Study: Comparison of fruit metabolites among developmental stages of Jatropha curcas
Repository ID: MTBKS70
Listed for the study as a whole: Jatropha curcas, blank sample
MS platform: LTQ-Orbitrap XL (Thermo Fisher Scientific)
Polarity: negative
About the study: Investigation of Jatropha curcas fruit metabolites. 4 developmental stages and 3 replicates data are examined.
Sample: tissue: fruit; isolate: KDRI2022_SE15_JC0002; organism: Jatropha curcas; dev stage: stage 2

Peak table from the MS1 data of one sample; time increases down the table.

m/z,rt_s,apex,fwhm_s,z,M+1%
865.196,1124,1.9e5,9,1,47
571.045,1124,1.4e5,21,2,76
827.202,1124,1.4e5,24,1,38
443.250,1124,1.1e5,9,-,-
875.324,1126,7.0e5,46,-,-
399.092,1126,6.6e5,9,1,22
784.093,1126,1.8e5,19,2,100
211.061,1126,1.2e5,11,-,-
797.139,1126,1.1e5,7,-,-
1003.088,1126,1.1e5,11,1,44
207.059,1128,9.3e5,48,-,-
697.210,1128,7.2e5,35,-,-
568.070,1128,7.1e5,35,1,24
440.927,1128,3.5e5,41,1,17
1178.427,1128,3.0e5,28,1,48
732.061,1128,2.7e5,33,2,80
304.112,1128,2.0e5,26,-,-
593.149,1128,1.8e5,7,-,-
279.054,1128,1.5e5,9,-,-
757.094,1128,1.2e5,14,-,-
568.041,1128,1.2e5,26,2,67
1321.645,1128,1.1e5,16,-,-
333.118,1128,1.1e5,14,-,-
659.393,1130,4.7e5,48,1,39
438.930,1130,2.6e5,35,-,-
1103.082,1130,2.3e5,18,-,-
1165.584,1130,2.0e5,11,1,39
1448.786,1130,1.4e5,26,1,104
344.182,1130,1.2e5,11,-,-
1135.073,1130,1.0e5,16,1,105
394.107,1132,7.7e5,48,-,-
551.038,1132,5.4e5,16,2,44
1145.684,1132,4.6e5,46,1,65
1147.072,1132,3.6e5,19,1,54
305.077,1132,3.4e5,7,-,-
528.164,1132,3.2e5,23,1,23
351.129,1132,2.6e5,7,-,-
876.327,1132,2.4e5,46,1,29
1129.061,1132,1.8e5,19,-,-
384.078,1132,1.7e5,23,-,-
399.024,1132,1.5e5,26,-,-
679.077,1132,1.4e5,14,-,-
474.024,1132,1.2e5,19,2,46
600.026,1132,1.1e5,12,2,39
401.022,1132,1.0e5,40,-,-
645.071,1132,9.9e4,35,-,-
819.088,1133,3.0e5,33,1,38
657.166,1133,2.6e5,17,1,27
565.155,1133,1.5e5,12,-,-
484.038,1133,1.5e5,16,-,-
564.027,1133,1.5e5,12,2,69
962.496,1133,1.1e5,26,-,-
225.057,1133,1.1e5,14,-,-
447.150,1135,4.1e5,10,1,25
465.019,1135,2.5e5,19,2,49
698.214,1135,2.2e5,36,-,-
615.110,1135,2.0e5,12,-,-
542.032,1135,1.6e5,16,2,57
756.592,1135,1.5e5,14,1,38
385.113,1135,1.4e5,10,-,-
675.191,1135,1.2e5,15,1,33
773.228,1135,1.1e5,9,1,59
1104.087,1135,1.0e5,19,-,-
928.243,1137,2.4e5,12,1,42
799.103,1137,1.8e5,10,1,39
1159.274,1137,1.3e5,8,1,43
960.269,1137,1.1e5,10,1,25
869.212,1138,7.5e5,8,1,38
625.139,1138,3.4e5,10,1,32
381.176,1138,3.3e5,8,-,-
718.072,1138,1.3e5,8,2,51
709.066,1138,1.1e5,7,-,-
1130.064,1138,1.0e5,14,-,-
509.040,1140,8.6e5,10,1,26
325.048,1140,4.9e5,10,1,15
677.243,1140,4.4e5,7,1,43
577.046,1140,2.2e5,12,2,58
245.081,1140,1.9e5,10,-,-
1465.131,1140,1.9e5,12,1,67
671.254,1140,1.9e5,7,-,-
1109.596,1140,1.7e5,8,-,-
352.067,1140,1.6e5,10,-,-
467.035,1140,1.4e5,12,2,57
417.152,1140,1.2e5,10,-,-
1145.071,1140,1.1e5,8,-,-
1137.591,1140,1.1e5,10,2,114
379.066,1140,1.1e5,7,-,-
601.144,1140,1.0e5,10,-,-
1137.088,1142,2.6e5,24,1,50
325.092,1142,2.2e5,8,-,-
627.170,1142,1.2e5,8,-,-
562.040,1142,1.1e5,12,-,-
663.082,1143,6.8e5,27,1,32
987.094,1143,3.1e5,17,1,54
1125.088,1143,1.9e5,26,-,-
375.092,1143,1.6e5,8,-,-
601.233,1143,1.5e5,10,-,-
395.110,1143,1.4e5,48,-,-
657.181,1145,1.8e5,8,1,48
482.040,1145,1.3e5,5,-,-
720.157,1145,1.3e5,8,2,119
965.086,1145,1.1e5,7,-,-
983.098,1147,7.6e5,9,1,57
321.025,1147,6.7e5,23,-,-
725.207,1147,4.0e5,10,1,35
950.087,1147,1.8e5,12,-,-
994.114,1147,1.5e5,12,1,39
679.077,1147,1.2e5,9,-,-
498.124,1149,7.0e5,8,1,16
193.050,1149,4.1e5,10,-,-
569.150,1149,1.5e5,7,-,-
735.212,1149,1.3e5,7,-,-
137.024,1150,6.0e5,10,-,-
271.061,1150,3.3e5,10,1,17
907.241,1150,2.3e5,7,1,68
1220.373,1150,2.3e5,7,1,63
525.123,1150,1.9e5,8,1,33
757.160,1150,1.6e5,10,1,34
659.091,1150,1.5e5,10,-,-
533.096,1150,1.3e5,10,-,-
549.121,1150,1.1e5,10,-,-
823.301,1152,9.6e5,8,1,41
125.024,1152,2.4e5,28,-,-
435.112,1152,1.8e5,10,-,-
435.117,1152,1.6e5,8,-,-
297.097,1152,1.3e5,10,-,-
601.144,1152,1.2e5,8,-,-
595.166,1152,9.8e4,13,-,-
1071.223,1154,4.7e5,6,1,59
482.022,1154,3.0e5,8,2,44
571.223,1154,2.7e5,8,-,-
989.110,1154,2.3e5,8,1,54
1387.209,1154,2.3e5,11,1,67
730.284,1154,1.6e5,10,1,46
1003.197,1154,1.3e5,6,1,41
540.045,1154,1.2e5,8,2,62
457.076,1154,1.2e5,10,-,-
1099.108,1154,1.1e5,8,-,-
494.051,1154,1.0e5,10,-,-
572.054,1154,1.0e5,8,2,65
671.064,1155,9.2e5,10,1,30
465.066,1155,6.6e5,8,1,20
984.196,1155,5.6e5,8,1,46
317.040,1155,4.6e5,8,-,-
681.093,1155,3.1e5,10,1,37
511.144,1157,6.7e5,8,1,20
493.191,1157,4.6e5,8,1,21
855.057,1157,3.5e5,8,1,32
1111.629,1157,2.6e5,6,-,-
1169.140,1157,1.5e5,10,2,146
1112.129,1157,1.4e5,6,-,-
563.139,1157,1.3e5,8,-,-
698.083,1157,1.2e5,8,-,-
1163.067,1157,1.2e5,11,1,43
1269.120,1158,8.7e5,8,2,125
465.139,1158,4.1e5,8,-,-
1300.181,1158,1.7e5,18,1,97
493.021,1158,1.4e5,17,-,-
951.007,1160,2.1e5,13,1,57
1184.648,1160,1.9e5,7,-,-
890.196,1160,1.9e5,20,2,89
965.088,1160,1.2e5,10,1,67
1300.683,1160,1.1e5,15,2,144
452.531,1160,1.1e5,24,1,47
933.061,1162,3.8e5,15,1,48
951.131,1162,2.2e5,15,1,57
1171.041,1162,1.9e5,17,1,66
951.170,1162,1.8e5,12,1,49
950.957,1162,1.4e5,13,1,43
951.201,1162,1.2e5,10,-,-
1434.101,1162,1.0e5,15,-,-
1125.627,1163,3.7e5,13,2,101
1418.107,1163,2.1e5,9,1,89
1127.129,1163,1.3e5,7,-,-
1049.039,1163,1.1e5,13,-,-
951.032,1165,5.1e5,15,1,61
1126.630,1165,2.8e5,13,1,18
951.118,1165,2.5e5,17,1,55
950.985,1165,1.4e5,10,1,86
950.976,1165,1.3e5,17,1,65
585.017,1167,2.4e5,17,2,47
951.018,1167,2.3e5,17,1,54
452.030,1167,2.1e5,21,-,-
951.145,1167,1.3e5,17,1,69
453.038,1167,1.2e5,13,2,43
300.998,1169,1.7e5,26,-,-
586.015,1169,1.2e5,17,-,-
363.165,1170,4.8e5,6,1,14
1435.109,1170,3.8e5,8,2,134
483.077,1170,2.4e5,10,-,-
833.104,1170,1.6e5,8,1,40
1348.633,1170,1.0e5,11,1,35
389.181,1172,3.3e5,10,1,19
949.056,1173,4.0e5,14,1,66
1204.637,1173,1.5e5,9,2,144
175.025,1173,1.3e5,11,-,-
1480.128,1173,1.2e5,5,-,-
969.206,1173,1.2e5,14,2,122
1443.101,1173,1.1e5,11,2,149
1479.794,1173,1.1e5,6,-,-
